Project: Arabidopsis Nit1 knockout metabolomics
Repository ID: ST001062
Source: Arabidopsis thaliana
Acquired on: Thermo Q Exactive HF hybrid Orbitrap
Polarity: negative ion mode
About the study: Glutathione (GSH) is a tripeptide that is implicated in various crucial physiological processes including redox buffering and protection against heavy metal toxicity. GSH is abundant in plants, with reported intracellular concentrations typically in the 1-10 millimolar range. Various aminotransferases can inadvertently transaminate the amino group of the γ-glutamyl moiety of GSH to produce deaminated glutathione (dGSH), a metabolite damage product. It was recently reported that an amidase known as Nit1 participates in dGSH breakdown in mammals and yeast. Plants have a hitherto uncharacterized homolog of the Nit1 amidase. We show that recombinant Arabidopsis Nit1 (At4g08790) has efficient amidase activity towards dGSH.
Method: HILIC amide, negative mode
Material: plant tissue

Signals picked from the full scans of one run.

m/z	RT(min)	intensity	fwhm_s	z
324.9453	4.98	5.4e5	4	-
430.1211	4.98	3.9e5	3	-
341.9960	4.99	5.7e5	5	-
372.0065	4.99	2.7e5	6	-
96.9588	5.00	3.5e5	2	-
224.0231	5.01	8.2e5	3	1
625.2150	5.01	3.9e5	2	1
122.9746	5.01	2.9e5	5	-
96.9589	5.02	1.8e6	1	-
197.8074	5.02	9.8e5	2	-
195.8103	5.02	7.0e5	2	-
119.0270	5.02	5.4e5	2	-
199.8044	5.02	3.9e5	2	-
556.0665	5.02	3.6e5	2	-
389.1244	5.02	3.3e5	5	1
309.1194	5.02	3.1e5	5	1
317.8816	5.02	2.9e5	2	-
480.1006	5.02	2.9e5	2	-
119.0298	5.02	2.8e5	2	-
72.9918	5.03	6.2e5	4	-
353.8585	5.03	5.2e5	2	-
315.8846	5.03	4.2e5	2	-
132.8667	5.03	4.2e5	2	-
351.8614	5.03	4.1e5	2	-
121.0283	5.05	2.3e6	2	-
145.0132	5.05	1.7e6	13	-
225.0620	5.05	2.9e5	6	-
112.9868	5.06	3.7e6	4	-
551.1777	5.06	3.3e6	4	1
71.0125	5.06	2.2e6	4	-
100.0028	5.06	9.2e5	3	-
83.0126	5.06	8.4e5	6	-
242.0153	5.06	7.8e5	12	-
614.1736	5.06	7.3e5	3	1
208.9854	5.06	6.0e5	9	-
214.9961	5.06	4.9e5	7	-
228.9998	5.06	3.7e5	25	-
205.9938	5.06	3.6e5	11	-
146.9649	5.06	2.8e5	6	-
587.1544	5.06	2.7e5	3	-
127.0026	5.06	2.5e5	7	-
224.0045	5.07	6.1e5	11	-
272.0262	5.07	2.5e5	6	-
91.0024	5.07	1.9e6	34	-
75.0074	5.07	1.5e6	2	-
103.0024	5.08	2.5e6	4	1
581.1886	5.09	2.9e5	5	-
277.0202	5.10	2.0e6	4	1
399.1696	5.10	1.4e6	5	1
83.0126	5.10	9.4e5	9	-
381.1152	5.10	5.9e5	5	1
422.1308	5.10	3.3e5	3	1
354.0964	5.10	2.6e5	4	-
640.1530	5.10	1.3e6	4	1
681.1686	5.10	3.1e5	3	1
75.0075	5.11	1.4e6	2	-
136.8621	5.11	3.9e5	7	-
577.1569	5.12	3.7e6	3	1
71.0125	5.12	1.9e6	3	-
132.8667	5.12	1.3e6	8	-
134.8639	5.12	9.3e5	7	-
318.1195	5.12	8.7e5	5	1
623.1627	5.12	3.4e5	3	1
613.1339	5.12	3.1e5	3	1
112.9868	5.13	3.3e6	10	-
156.0656	5.13	1.1e6	5	1
147.0652	5.13	8.2e5	8	-
319.0307	5.13	7.7e5	4	1
117.0182	5.13	6.5e5	6	-
406.1358	5.13	5.1e5	4	-
96.9586	5.13	4.6e5	3	-
114.0549	5.13	2.9e5	5	-
665.1737	5.13	2.5e5	3	1
261.0253	5.13	2.7e6	6	1
297.1192	5.13	2.6e6	4	1
281.0701	5.13	3.2e5	5	-
103.0024	5.14	1.2e6	4	-
115.5232	5.16	2.7e5	3	-
542.0506	5.16	5.0e5	3	-
96.9588	5.17	3.7e6	5	-
197.8074	5.17	1.4e6	6	-
189.8574	5.17	1.1e6	13	-
195.8103	5.17	1.1e6	6	-
315.8846	5.17	8.7e5	7	-
162.8382	5.17	8.5e5	11	-
351.8614	5.17	6.8e5	8	-
199.8044	5.17	6.7e5	7	-
317.8815	5.17	5.2e5	11	-
134.8936	5.17	2.9e5	12	-
165.0759	5.17	2.5e5	7	-
421.1654	5.18	4.2e5	4	1
477.2525	5.18	3.0e5	4	-
132.8667	5.19	8.7e5	3	-
85.0282	5.20	1.3e6	6	-
239.0771	5.20	7.9e5	5	1
353.8585	5.20	6.8e5	7	1
371.0986	5.20	3.0e5	5	-
487.1248	5.21	2.6e6	3	1
301.0202	5.21	2.2e6	4	1
457.2082	5.21	5.2e5	3	1
311.1349	5.22	4.6e5	8	-
379.1975	5.23	4.0e5	3	1
96.9589	5.24	3.0e6	3	-
322.0933	5.24	1.3e6	5	1
189.0034	5.24	1.0e6	5	1
147.0652	5.24	7.4e5	13	-
421.0417	5.24	3.9e5	3	-
209.0662	5.24	3.1e5	5	-
441.0101	5.24	2.8e5	3	-
85.2709	5.24	2.5e5	3	-
335.0985	5.24	2.5e5	5	-
100.9324	5.25	7.3e5	15	-
297.1192	5.26	3.9e6	5	1
557.0215	5.27	3.2e6	3	1
299.9854	5.27	2.1e6	3	1
119.2659	5.27	1.5e6	3	-
119.2687	5.27	8.3e5	3	-
160.8410	5.27	7.6e5	13	-
241.0022	5.27	6.8e5	3	-
315.0117	5.27	6.5e5	3	1
95.9510	5.27	5.6e5	3	-
320.9592	5.27	4.1e5	3	-
98.9546	5.27	3.2e5	2	-
194.9268	5.27	3.1e5	4	-
119.5167	5.27	3.1e5	3	-
474.0801	5.27	2.6e5	2	-
446.0460	5.27	3.4e5	3	-
187.8603	5.29	1.7e6	14	-
395.1925	5.29	7.3e5	5	-
475.1459	5.29	6.0e5	7	-
185.0172	5.29	2.8e5	5	-
214.8796	5.30	1.1e6	16	-
216.8766	5.30	3.5e5	16	-
111.0076	5.30	2.8e6	11	-
302.0883	5.30	5.5e5	3	1
505.2579	5.30	2.5e5	2	-
347.0257	5.31	2.0e6	8	1
365.0362	5.31	7.6e5	8	-
327.1087	5.34	1.3e6	4	1
103.0024	5.34	4.9e5	2	-
112.9867	5.35	2.1e6	2	1
481.1210	5.35	5.3e5	5	1
85.0282	5.37	1.1e6	8	-
132.8667	5.37	9.7e5	12	-
115.0025	5.37	4.9e5	2	-
292.0829	5.37	4.4e5	3	1
103.0025	5.37	4.0e5	6	-
325.0678	5.37	2.6e5	3	-
241.8988	5.38	2.0e6	2	-
175.0240	5.38	1.4e6	4	1
243.8991	5.38	7.0e5	2	-
133.0131	5.38	5.6e5	2	-
146.9649	5.38	5.4e5	2	-
100.0028	5.38	4.9e5	2	-
162.9390	5.38	4.0e5	2	-
245.8947	5.38	2.9e5	2	-
195.9055	5.38	2.7e5	2	-
325.1142	5.39	1.0e6	4	1
554.3468	5.39	9.1e5	2	1
101.0232	5.39	5.5e5	5	-
273.0255	5.39	5.0e5	6	1
400.0743	5.39	2.6e5	3	-
492.1041	5.40	5.2e5	3	1
213.0780	5.41	4.8e5	28	-
119.0338	5.41	2.8e5	13	-
363.0741	5.42	6.2e5	4	-
207.0294	5.43	3.0e6	5	1
99.0075	5.43	2.4e6	5	-
248.0799	5.44	9.8e5	5	2
531.0996	5.44	8.7e5	6	-
497.1676	5.44	4.7e5	5	-
717.1087	5.44	4.7e5	4	1
357.1195	5.44	2.9e5	4	-
337.3582	5.44	3.5e5	4	-
377.0275	5.44	3.0e5	7	-
84.7676	5.45	3.1e6	1	-
323.0414	5.45	3.7e5	4	-
331.5711	5.45	3.3e5	4	-
340.7996	5.45	2.8e5	4	-
115.0024	5.46	2.9e6	5	-
179.0706	5.46	2.3e6	5	1
149.0232	5.46	2.1e6	5	1
164.0468	5.46	1.7e6	5	1
679.1527	5.46	7.7e5	4	1
85.0185	5.46	5.7e5	5	-
189.0333	5.46	3.5e5	5	-
346.8299	5.46	3.2e5	4	-
71.0114	5.46	2.7e5	5	-
297.1192	5.47	3.3e6	5	1
84.7678	5.47	2.9e6	5	-
84.7693	5.47	1.8e6	4	-
71.0124	5.47	1.6e6	11	-
385.1542	5.47	3.2e5	3	-
85.0201	5.47	3.2e5	5	-
438.9975	5.48	7.7e5	6	-
307.0841	5.48	7.1e5	4	-
96.9588	5.49	3.9e6	1	-
437.0396	5.49	4.5e5	3	-
151.0251	5.50	1.7e6	3	-
111.0075	5.51	1.1e6	2	-
